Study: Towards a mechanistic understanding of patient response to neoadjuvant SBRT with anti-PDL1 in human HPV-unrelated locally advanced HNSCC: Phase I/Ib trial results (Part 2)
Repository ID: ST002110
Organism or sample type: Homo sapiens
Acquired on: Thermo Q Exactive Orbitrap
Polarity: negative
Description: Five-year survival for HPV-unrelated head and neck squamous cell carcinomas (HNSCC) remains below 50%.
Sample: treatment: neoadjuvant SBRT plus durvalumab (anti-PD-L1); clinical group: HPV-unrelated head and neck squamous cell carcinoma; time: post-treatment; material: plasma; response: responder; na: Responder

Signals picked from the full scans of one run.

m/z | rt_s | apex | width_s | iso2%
523.001 | 42 | 4.8e5 | 6 | -
538.975 | 42 | 4.2e5 | 5 | 8
203.082 | 42 | 3.8e5 | 4 | -
552.991 | 42 | 3.6e5 | 6 | 9
508.985 | 42 | 3.4e5 | 6 | -
442.956 | 42 | 3.1e5 | 5 | -
485.003 | 42 | 3.1e5 | 6 | -
620.978 | 42 | 2.7e5 | 5 | -
605.004 | 42 | 2.6e5 | 6 | -
567.006 | 42 | 2.1e5 | 5 | -
374.014 | 42 | 2.1e5 | 6 | -
634.993 | 42 | 2.0e5 | 5 | -
145.097 | 42 | 2.0e5 | 8 | -
590.988 | 42 | 1.9e5 | 6 | -
426.982 | 44 | 5.5e5 | 5 | -
606.962 | 44 | 2.4e5 | 5 | -
112.984 | 45 | 7.7e6 | 9 | 1
194.988 | 45 | 1.1e6 | 7 | -
262.976 | 45 | 1.1e6 | 5 | -
344.979 | 45 | 1.0e6 | 5 | -
330.964 | 45 | 5.5e5 | 3 | -
292.966 | 45 | 4.6e5 | 6 | -
360.953 | 45 | 4.3e5 | 5 | -
97.039 | 45 | 3.3e5 | 10 | -
412.967 | 45 | 3.0e5 | 5 | -
524.959 | 45 | 3.0e5 | 5 | -
278.950 | 45 | 2.4e5 | 5 | -
510.943 | 45 | 2.4e5 | 4 | -
494.970 | 45 | 2.3e5 | 5 | -
346.937 | 45 | 2.1e5 | 4 | -
428.940 | 45 | 2.0e5 | 3 | -
316.948 | 45 | 1.9e5 | 4 | -
248.960 | 46 | 5.5e5 | 4 | -
180.972 | 46 | 4.9e5 | 5 | -
99.005 | 47 | 7.4e5 | 5 | -
128.958 | 47 | 4.2e5 | 6 | -
166.993 | 47 | 2.9e5 | 5 | -
181.009 | 47 | 2.1e5 | 4 | -
232.965 | 48 | 2.1e5 | 4 | -
258.942 | 48 | 1.8e5 | 3 | -
84.989 | 48 | 7.8e5 | 4 | -
218.949 | 48 | 5.6e5 | 3 | 12
190.954 | 48 | 5.1e5 | 3 | -
152.977 | 48 | 3.7e5 | 4 | -
234.923 | 48 | 2.9e5 | 3 | -
206.928 | 48 | 2.5e5 | 3 | -
162.959 | 49 | 3.4e5 | 5 | -
100.998 | 50 | 2.6e5 | 10 | -
180.066 | 53 | 6.1e5 | 2 | -
135.030 | 53 | 2.1e5 | 2 | -
130.086 | 53 | 2.0e6 | 4 | -
136.890 | 55 | 2.2e5 | 20 | -
134.893 | 58 | 7.3e5 | 20 | -
94.979 | 58 | 2.3e5 | 52 | -
68.013 | 68 | 4.1e5 | 54 | -
91.029 | 68 | 2.2e5 | 18 | -
129.054 | 75 | 5.2e5 | 18 | -
92.024 | 79 | 2.7e5 | 53 | -
164.071 | 82 | 4.1e5 | 16 | -
91.029 | 82 | 2.1e5 | 3 | -
126.904 | 84 | 4.4e6 | 58 | -
380.714 | 84 | 2.9e5 | 32 | -
204.980 | 86 | 2.5e5 | 6 | 3
115.050 | 87 | 5.0e5 | 41 | -
85.003 | 87 | 2.4e5 | 48 | -
91.029 | 87 | 2.0e5 | 6 | -
98.023 | 88 | 3.8e5 | 51 | -
91.029 | 92 | 1.9e5 | 5 | -
91.029 | 98 | 1.9e5 | 6 | -
312.823 | 101 | 8.7e5 | 56 | -
103.013 | 102 | 1.1e6 | 51 | 1
113.034 | 102 | 3.6e5 | 48 | -
86.023 | 102 | 3.2e5 | 59 | -
74.023 | 102 | 2.5e5 | 48 | -
75.007 | 102 | 2.4e5 | 55 | -
203.082 | 104 | 8.8e6 | 2 | -
172.990 | 104 | 3.5e6 | 2 | 4
83.024 | 104 | 2.3e6 | 61 | -
170.118 | 104 | 8.0e5 | 2 | -
109.039 | 104 | 5.0e5 | 42 | -
271.070 | 104 | 4.7e5 | 2 | -
91.029 | 104 | 3.2e5 | 13 | -
82.028 | 104 | 2.7e5 | 60 | 27
174.055 | 104 | 2.5e5 | 2 | -
204.066 | 104 | 2.1e5 | 2 | -
246.075 | 104 | 1.8e5 | 1 | -
224.061 | 104 | 3.5e6 | 2 | -
212.002 | 104 | 1.9e6 | 2 | -
179.057 | 104 | 9.9e5 | 2 | -
218.996 | 104 | 7.5e5 | 2 | -
233.012 | 104 | 5.3e5 | 1 | -
225.069 | 104 | 2.5e5 | 1 | -
153.018 | 105 | 1.1e6 | 2 | -
178.066 | 105 | 2.3e5 | 2 | -
385.169 | 105 | 1.8e5 | 2 | -
187.006 | 105 | 1.7e7 | 2 | 4
311.666 | 105 | 2.3e6 | 2 | -
121.028 | 105 | 1.2e6 | 3 | -
230.996 | 105 | 6.5e5 | 2 | -
263.628 | 105 | 6.5e5 | 2 | -
624.339 | 105 | 4.4e5 | 2 | -
185.074 | 105 | 2.0e5 | 2 | -
256.155 | 105 | 2.0e5 | 2 | -
157.122 | 105 | 1.8e5 | 40 | -
168.988 | 105 | 1.4e6 | 2 | -
174.955 | 105 | 1.1e6 | 3 | -
254.623 | 105 | 9.6e5 | 2 | -
188.971 | 105 | 6.8e5 | 3 | -
157.086 | 105 | 6.5e5 | 2 | -
212.979 | 105 | 5.7e5 | 2 | -
202.987 | 105 | 5.2e5 | 3 | -
206.942 | 105 | 3.1e5 | 22 | -
203.001 | 105 | 3.1e5 | 2 | -
217.003 | 105 | 2.8e5 | 3 | -
270.171 | 105 | 2.6e5 | 2 | -
124.050 | 105 | 2.4e5 | 20 | -
257.139 | 105 | 1.8e5 | 3 | -
199.006 | 106 | 6.8e5 | 2 | -
245.012 | 106 | 5.1e5 | 2 | -
255.631 | 106 | 4.5e5 | 1 | -
201.022 | 106 | 2.8e5 | 2 | -
221.081 | 107 | 3.8e5 | 2 | -
159.102 | 107 | 3.7e5 | 4 | -
214.144 | 108 | 5.1e5 | 2 | -
185.117 | 108 | 4.8e5 | 2 | -
367.158 | 109 | 1.4e6 | 2 | 4
239.077 | 109 | 5.1e6 | 6 | -
215.128 | 109 | 5.9e5 | 2 | -
299.044 | 109 | 4.7e5 | 4 | -
241.086 | 109 | 3.3e7 | 2 | 1
285.083 | 109 | 3.5e6 | 6 | 6
299.099 | 109 | 1.6e6 | 5 | 6
116.927 | 109 | 1.2e6 | 41 | -
171.102 | 109 | 8.4e5 | 7 | -
481.172 | 109 | 7.1e5 | 2 | -
275.054 | 109 | 7.0e5 | 4 | 41
309.074 | 109 | 5.7e5 | 2 | -
134.893 | 109 | 5.4e5 | 6 | -
240.077 | 109 | 3.5e5 | 6 | -
369.174 | 109 | 3.4e5 | 2 | -
146.024 | 109 | 1.8e5 | 5 | -
167.085 | 110 | 7.2e5 | 2 | -
448.307 | 110 | 4.0e5 | 2 | -
239.091 | 111 | 1.8e6 | 1 | -
228.160 | 111 | 1.2e6 | 2 | -
115.075 | 111 | 2.5e5 | 12 | -
173.117 | 111 | 6.9e5 | 2 | -
540.331 | 111 | 4.8e5 | 4 | -
554.346 | 111 | 2.3e5 | 4 | -
568.362 | 111 | 2.0e5 | 9 | -
221.121 | 111 | 1.8e6 | 9 | 3
207.105 | 111 | 6.1e5 | 9 | 3
421.187 | 111 | 3.3e5 | 1 | -
435.202 | 111 | 2.1e5 | 1 | -
144.044 | 113 | 1.1e6 | 2 | -
229.144 | 113 | 6.5e5 | 2 | -
241.144 | 113 | 2.4e5 | 5 | -
242.176 | 113 | 4.2e6 | 2 | -
277.184 | 115 | 6.7e5 | 2 | 3
187.133 | 115 | 3.0e5 | 2 | -
265.148 | 116 | 2.6e6 | 2 | 4
297.153 | 116 | 6.8e5 | 2 | 5
291.200 | 116 | 3.1e5 | 3 | -
243.160 | 117 | 1.3e6 | 2 | -
311.169 | 117 | 1.2e6 | 3 | 4
540.331 | 118 | 1.6e6 | 3 | 5
325.184 | 118 | 1.2e6 | 2 | 4
554.346 | 118 | 1.2e6 | 4 | 6
293.179 | 118 | 2.4e5 | 2 | -
339.200 | 119 | 7.0e5 | 2 | 5
566.346 | 120 | 3.6e5 | 3 | -
580.362 | 120 | 2.9e5 | 3 | -
293.176 | 121 | 2.0e5 | 3 | -
143.107 | 123 | 2.1e5 | 3 | -
100.998 | 127 | 8.8e5 | 16 | -
157.122 | 128 | 6.9e5 | 2 | -
103.016 | 131 | 3.7e5 | 6 | -
147.030 | 132 | 2.9e6 | 13 | 2
124.014 | 132 | 1.9e6 | 15 | -
93.008 | 132 | 1.7e6 | 18 | -
117.019 | 132 | 1.3e6 | 14 | -
134.035 | 132 | 1.1e6 | 21 | -
159.030 | 132 | 1.1e6 | 13 | -
145.014 | 132 | 1.0e6 | 14 | 5
118.003 | 132 | 9.5e5 | 15 | -
174.041 | 132 | 7.9e5 | 18 | -
133.014 | 132 | 7.9e5 | 13 | -
132.019 | 132 | 7.0e5 | 15 | -
66.008 | 132 | 6.8e5 | 16 | -
135.030 | 132 | 5.3e5 | 14 | -
186.041 | 132 | 5.0e5 | 18 | -
123.030 | 132 | 5.0e5 | 15 | -
102.008 | 132 | 4.9e5 | 17 | -
173.046 | 132 | 4.9e5 | 18 | -
172.025 | 132 | 4.8e5 | 18 | -
146.035 | 132 | 4.8e5 | 18 | -
149.046 | 132 | 4.3e5 | 21 | -
107.024 | 132 | 4.2e5 | 21 | -
95.024 | 132 | 3.7e5 | 21 | -
121.027 | 132 | 3.6e5 | 13 | -
